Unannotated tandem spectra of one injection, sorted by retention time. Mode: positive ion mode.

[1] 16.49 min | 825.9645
peaks:
  825.960: 1.000
  822.815: 0.012
  819.862: 0.011
  817.072: 0.015
  584.923: 0.010
  582.738: 0.012
  574.636: 0.025
  488.918: 0.010
  461.471: 0.015
  319.920: 0.010
  313.207: 0.010
  303.669: 0.022
  279.978: 0.010
  275.195: 0.009
  254.921: 0.045
  225.888: 0.016
  220.188: 0.011
  79.892: 0.017

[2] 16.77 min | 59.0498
peaks:
  59.049: 1.000
  43.023: 0.029
  42.034: 0.133
  41.037: 0.100
  40.516: 0.015
  40.495: 0.053

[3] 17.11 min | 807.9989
peaks:
  807.995: 1.000
  722.892: 0.042
  717.379: 0.029
  695.970: 0.101
  676.985: 0.032
  675.981: 0.135
  655.970: 0.031
  479.928: 0.031
  476.145: 0.050
  458.527: 0.038
  419.842: 0.028
  350.967: 0.059
  342.207: 0.043
  237.257: 0.062
  227.921: 0.091
  191.120: 0.030
  153.896: 0.045
  84.931: 0.044

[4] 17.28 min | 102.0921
peaks:
  64.016: 0.037
  61.061: 0.024
  61.037: 0.026
  61.008: 0.044
  59.050: 0.038
  44.057: 0.036
  43.055: 1.000
  42.035: 0.415
  41.040: 0.175

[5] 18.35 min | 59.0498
peaks:
  59.049: 1.000
  44.014: 0.032
  43.059: 0.011
  41.171: 0.016
  41.098: 0.011
  41.059: 0.029
  41.038: 0.120
  40.498: 0.037

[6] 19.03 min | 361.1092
peaks:
  361.107: 1.000
  318.129: 0.128
  317.116: 0.756
  295.049: 0.178
  275.111: 0.187
  227.049: 0.112
  201.116: 0.179
  199.029: 0.166
  195.035: 0.064
  184.053: 0.076
  172.071: 0.068
  167.063: 0.133
  137.089: 0.061
  137.061: 0.059
  128.040: 0.072
  105.065: 0.148
  71.082: 0.098
  69.031: 0.072

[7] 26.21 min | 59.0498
peaks:
  59.049: 1.000
  56.968: 0.033
  51.078: 0.019
  44.019: 0.055
  43.115: 0.014
  43.076: 0.040
  43.055: 0.214
  43.019: 0.040
  42.037: 0.107
  41.040: 0.111
  40.496: 0.095

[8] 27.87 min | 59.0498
peaks:
  59.050: 1.000
  56.752: 0.030
  44.081: 0.010
  44.019: 0.136
  43.055: 0.114
  43.018: 0.080
  41.040: 0.093
  40.658: 0.020
  40.641: 0.038
  40.511: 0.021
  40.496: 0.030

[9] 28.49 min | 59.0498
peaks:
  59.049: 1.000
  43.015: 0.018
  41.038: 0.149
  40.495: 0.018

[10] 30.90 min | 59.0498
peaks:
  59.050: 1.000
  44.057: 0.058
  44.018: 0.036
  42.053: 0.026
  42.034: 0.148
  41.040: 0.104

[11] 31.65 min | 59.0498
peaks:
  59.049: 1.000
  43.018: 0.013
  42.052: 0.009
  42.031: 0.022
  41.039: 0.127

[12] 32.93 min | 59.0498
peaks:
  59.049: 1.000
  57.306: 0.029
  44.049: 0.025
  42.064: 0.017
  42.037: 0.042
  41.083: 0.019
  41.040: 0.164

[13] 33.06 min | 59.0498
peaks:
  59.050: 1.000
  44.050: 0.052
  43.078: 0.011
  43.057: 0.025
  43.017: 0.134
  42.041: 0.017
  41.047: 0.022

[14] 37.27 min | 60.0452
peaks:
  60.044: 1.000
  49.187: 0.019
  44.011: 0.040
  43.694: 0.012
  43.167: 0.023
  43.075: 0.012
  43.061: 0.018
  43.018: 0.600
  42.035: 0.070

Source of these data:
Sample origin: Fraxinus excelsior
Acquired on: 6520 Q-TOF LC/MS (Agilent)
Study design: Untargeted leaf metabolomics of ash (Fraxinus excelsior) trees with low or high susceptibility to ash dieback caused by Hymenoscyphus fraxineus. Five tolerant and five susceptible genotypes were each sampled in triplicate to find discriminating features such as iridoid glycosides.
Sample: health: high susceptibility to ash dieback; genotype: tree genotype G; material: leaf; extract: 80% methanol
Title: MetaboLights MTBLS372 - GNPS Metabolomic profiling of Fraxinus excelsior genotypes tolerant or susceptible to ash dieback disease reveals changes in iridoid glycosides
MassIVE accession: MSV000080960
